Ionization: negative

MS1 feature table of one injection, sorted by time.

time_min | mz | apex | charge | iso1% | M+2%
14.71 | 164.896 | 2.0e1 | - | - | -
14.71 | 907.437 | 3.6e0 | - | - | -
14.74 | 158.890 | 1.6e1 | - | - | -
14.74 | 174.861 | 1.1e1 | - | - | -
14.76 | 244.856 | 1.2e1 | - | - | -
14.78 | 178.849 | 2.0e1 | - | - | -
14.78 | 134.893 | 1.8e1 | - | - | -
14.79 | 113.927 | 1.1e1 | - | - | -
14.81 | 180.848 | 1.3e1 | - | - | -
14.83 | 144.885 | 1.6e1 | - | - | -
14.83 | 174.865 | 1.2e1 | - | - | -
14.83 | 200.857 | 1.1e1 | - | - | -
14.85 | 485.282 | 2.3e1 | - | - | -
14.85 | 925.241 | 1.6e1 | - | - | -
14.85 | 123.901 | 9.1e0 | - | - | -
14.85 | 178.941 | 6.1e0 | - | - | -
14.86 | 143.899 | 1.0e1 | - | - | -
14.86 | 113.930 | 8.1e0 | - | - | -
14.86 | 102.936 | 6.1e0 | - | - | -
14.88 | 125.928 | 1.1e1 | - | - | -
14.91 | 122.972 | 1.4e1 | - | - | -
14.93 | 178.846 | 2.3e1 | - | - | -
14.96 | 118.929 | 1.8e1 | - | - | -
14.96 | 691.520 | 6.1e0 | - | - | -
14.98 | 125.900 | 9.1e0 | - | - | -
15.00 | 144.890 | 2.3e1 | - | - | -
15.00 | 293.179 | 1.3e1 | - | - | -
15.00 | 244.871 | 8.1e0 | - | - | -
15.02 | 158.895 | 2.1e1 | - | - | -
15.03 | 240.868 | 1.6e1 | - | - | -
15.05 | 397.229 | 7.1e0 | - | - | -
15.07 | 134.895 | 2.2e1 | - | - | -
15.07 | 637.146 | 1.5e1 | - | - | -
15.07 | 145.903 | 1.1e1 | - | - | -
15.07 | 136.895 | 1.0e1 | - | - | -
15.08 | 200.892 | 1.4e1 | - | - | -
15.08 | 325.183 | 1.3e1 | - | - | -
15.08 | 926.252 | 1.2e1 | - | - | -
15.08 | 148.904 | 1.0e1 | - | - | -
15.08 | 154.946 | 1.0e1 | - | - | -
15.10 | 132.869 | 8.1e0 | - | - | -
15.12 | 146.897 | 2.4e1 | - | - | -
15.12 | 174.865 | 1.2e1 | - | - | -
15.12 | 245.815 | 1.2e1 | - | - | -
15.12 | 234.869 | 8.5e0 | - | - | -
15.13 | 142.893 | 1.8e1 | - | - | -
15.13 | 593.171 | 1.2e1 | - | - | -
15.13 | 299.784 | 6.1e0 | - | - | -
15.17 | 134.897 | 1.9e1 | - | - | -
15.17 | 122.969 | 9.1e0 | - | - | -
15.19 | 714.189 | 1.7e1 | - | - | -
15.19 | 200.862 | 1.4e1 | - | - | -
15.19 | 167.877 | 1.3e1 | - | - | -
15.19 | 585.373 | 9.0e0 | - | - | -
15.22 | 140.903 | 1.5e1 | - | - | -
15.22 | 190.891 | 1.1e1 | - | - | -
15.22 | 1001.284 | 8.3e0 | - | - | -
15.22 | 248.824 | 5.1e0 | - | - | -
15.24 | 260.818 | 2.4e1 | - | - | -
15.24 | 475.151 | 1.0e1 | - | - | -
15.25 | 804.588 | 1.4e1 | - | - | -
15.27 | 714.194 | 2.1e1 | - | - | -
15.27 | 123.905 | 1.3e1 | - | - | -
15.27 | 160.932 | 6.6e0 | - | - | -
15.29 | 167.879 | 1.8e1 | - | - | -
15.29 | 688.473 | 1.5e1 | - | - | -
15.29 | 475.159 | 9.1e0 | - | - | -
15.30 | 486.295 | 1.1e1 | - | - | -
15.30 | 243.826 | 9.1e0 | - | - | -
15.30 | 714.502 | 8.1e0 | - | - | -
15.32 | 830.570 | 9.1e0 | - | - | -
15.34 | 143.901 | 1.9e1 | - | - | -
15.34 | 140.901 | 1.7e1 | - | - | -
15.34 | 1001.259 | 1.5e1 | - | - | -
15.34 | 134.869 | 1.3e1 | - | - | -
15.34 | 184.886 | 1.0e1 | - | - | -
15.34 | 517.142 | 7.1e0 | - | - | -
15.34 | 322.781 | 7.1e0 | - | - | -
15.34 | 163.895 | 4.1e0 | - | - | -
15.36 | 134.894 | 1.7e1 | - | - | -
15.36 | 239.863 | 8.1e0 | - | - | -
15.39 | 694.436 | 1.7e1 | - | - | -
15.39 | 293.175 | 1.4e1 | - | - | -
15.39 | 304.786 | 8.1e0 | - | - | -
15.41 | 638.158 | 7.9e0 | - | - | -
15.42 | 101.934 | 1.9e1 | - | - | -
15.42 | 154.945 | 8.1e0 | - | - | -
15.44 | 176.847 | 2.2e1 | - | - | -
15.46 | 114.936 | 2.1e1 | - | - | -
15.46 | 822.542 | 1.4e1 | - | - | -
15.46 | 457.330 | 1.1e1 | - | - | -
15.46 | 102.933 | 7.1e0 | - | - | -
15.47 | 243.826 | 1.3e1 | - | - | -
15.49 | 242.818 | 6.5e0 | - | - | -
15.49 | 501.158 | 5.1e0 | - | - | -
15.51 | 145.900 | 1.6e1 | - | - | -
15.51 | 125.902 | 1.4e1 | - | - | -
15.51 | 425.260 | 1.3e1 | - | - | -
15.51 | 125.932 | 1.2e1 | - | - | -
15.51 | 1001.269 | 1.1e1 | - | - | -
15.53 | 259.823 | 1.4e1 | - | - | -
15.54 | 190.887 | 1.2e1 | - | - | -
15.54 | 184.889 | 1.0e1 | - | - | -
15.56 | 240.872 | 2.2e1 | - | - | -
15.56 | 167.880 | 1.6e1 | - | - | -
15.56 | 148.900 | 1.3e1 | - | - | -
15.56 | 755.460 | 7.1e0 | - | - | -
15.56 | 471.172 | 5.1e0 | - | - | -
15.58 | 926.251 | 2.0e1 | - | - | -
15.58 | 244.822 | 1.5e1 | - | - | -
15.58 | 900.468 | 5.1e0 | - | - | -
15.59 | 180.845 | 1.7e1 | - | - | -
15.59 | 118.927 | 1.4e1 | - | - | -
15.59 | 125.927 | 1.1e1 | - | - | -
15.61 | 238.870 | 1.8e1 | - | - | -
15.61 | 101.937 | 1.5e1 | - | - | -
15.61 | 709.459 | 7.1e0 | - | - | -
15.63 | 113.928 | 1.8e1 | - | - | -
15.63 | 140.904 | 1.1e1 | - | - | -
15.63 | 715.186 | 8.1e0 | - | - | -
15.64 | 293.180 | 1.4e1 | - | - | -
15.66 | 123.904 | 1.8e1 | - | - | -
15.66 | 143.899 | 1.6e1 | - | - | -
15.66 | 154.949 | 1.0e1 | - | - | -
15.68 | 113.926 | 1.8e1 | - | - | -
15.68 | 167.877 | 1.3e1 | - | - | -
15.68 | 182.993 | 1.1e1 | - | - | -
15.68 | 791.222 | 9.1e0 | - | - | -
15.68 | 188.891 | 4.6e0 | - | - | -
15.70 | 169.882 | 1.4e1 | - | - | -
15.70 | 125.934 | 7.1e0 | - | - | -
15.71 | 959.584 | 1.7e1 | - | - | -
15.71 | 262.820 | 1.1e1 | - | - | -
15.71 | 258.814 | 8.1e0 | - | - | -
15.71 | 187.888 | 6.2e0 | - | - | -
15.75 | 714.195 | 2.0e1 | - | - | -
15.75 | 789.213 | 1.3e1 | - | - | -
15.75 | 132.871 | 9.1e0 | - | - | -
15.76 | 613.393 | 1.5e1 | - | - | -
15.76 | 145.900 | 1.2e1 | - | - | -
15.76 | 136.896 | 1.0e1 | - | - | -
15.78 | 804.581 | 1.1e1 | - | - | -
15.78 | 219.983 | 7.1e0 | - | - | -
15.80 | 146.896 | 2.3e1 | - | - | -
15.80 | 190.888 | 1.1e1 | - | - | -
15.80 | 134.866 | 6.7e0 | - | - | -
15.83 | 118.925 | 1.7e1 | - | - | -
15.83 | 637.153 | 1.5e1 | - | - | -
15.83 | 245.818 | 8.2e0 | - | - | -
15.85 | 688.460 | 1.2e1 | - | - | -
15.85 | 125.903 | 1.2e1 | - | - | -
15.87 | 694.439 | 1.4e1 | - | - | -
15.87 | 125.929 | 7.1e0 | - | - | -
15.88 | 176.851 | 1.4e1 | - | - | -
15.90 | 132.877 | 8.1e0 | - | - | -
15.90 | 265.154 | 5.1e0 | - | - | -
15.92 | 156.895 | 2.1e1 | - | - | -
15.92 | 169.875 | 1.5e1 | - | - | -
15.92 | 136.892 | 1.2e1 | - | - | -
15.92 | 421.230 | 5.1e0 | - | - | -
15.93 | 397.231 | 7.1e0 | - | - | -
15.93 | 383.715 | 6.6e0 | - | - | -
15.93 | 271.226 | 6.1e0 | - | - | -
15.95 | 169.878 | 1.5e1 | - | - | -
15.95 | 501.142 | 5.1e0 | - | - | -
15.97 | 927.240 | 1.3e1 | - | - | -
15.97 | 258.813 | 8.1e0 | - | - | -
15.98 | 201.867 | 1.1e1 | - | - | -
15.98 | 1001.249 | 9.0e0 | - | - | -
16.00 | 161.892 | 1.8e1 | - | - | -
16.00 | 239.871 | 6.1e0 | - | - | -
16.02 | 243.820 | 7.1e0 | - | - | -
16.04 | 240.875 | 1.5e1 | - | - | -
16.04 | 236.820 | 7.1e0 | - | - | -
16.05 | 234.874 | 9.2e0 | - | - | -
16.07 | 144.893 | 2.4e1 | - | - | -
16.07 | 101.933 | 2.4e1 | - | - | -
16.07 | 293.182 | 1.6e1 | - | - | -
16.07 | 142.890 | 1.5e1 | - | - | -
16.07 | 132.925 | 8.7e0 | - | - | -
16.07 | 381.717 | 6.1e0 | - | - | -
16.09 | 136.895 | 1.4e1 | - | - | -
16.09 | 167.877 | 1.3e1 | - | - | -
16.09 | 143.901 | 9.1e0 | - | - | -
16.09 | 806.192 | 7.3e0 | - | - | -
16.09 | 309.178 | 7.1e0 | - | - | -
16.09 | 421.242 | 6.1e0 | - | - | -
16.09 | 189.882 | 6.0e0 | - | - | -
16.09 | 324.774 | 5.2e0 | - | - | -
16.09 | 175.894 | 4.7e0 | - | - | -
16.10 | 102.935 | 1.0e1 | - | - | -
16.10 | 125.934 | 8.1e0 | - | - | -
16.10 | 757.170 | 5.1e0 | - | - | -
16.10 | 187.890 | 5.1e0 | - | - | -
16.10 | 130.995 | 4.1e0 | - | - | -
16.12 | 485.288 | 2.4e1 | - | - | -
16.12 | 433.326 | 2.0e1 | - | - | -
16.12 | 219.984 | 1.0e1 | - | - | -
16.12 | 134.864 | 6.7e0 | - | - | -
16.14 | 234.819 | 2.0e1 | - | - | -
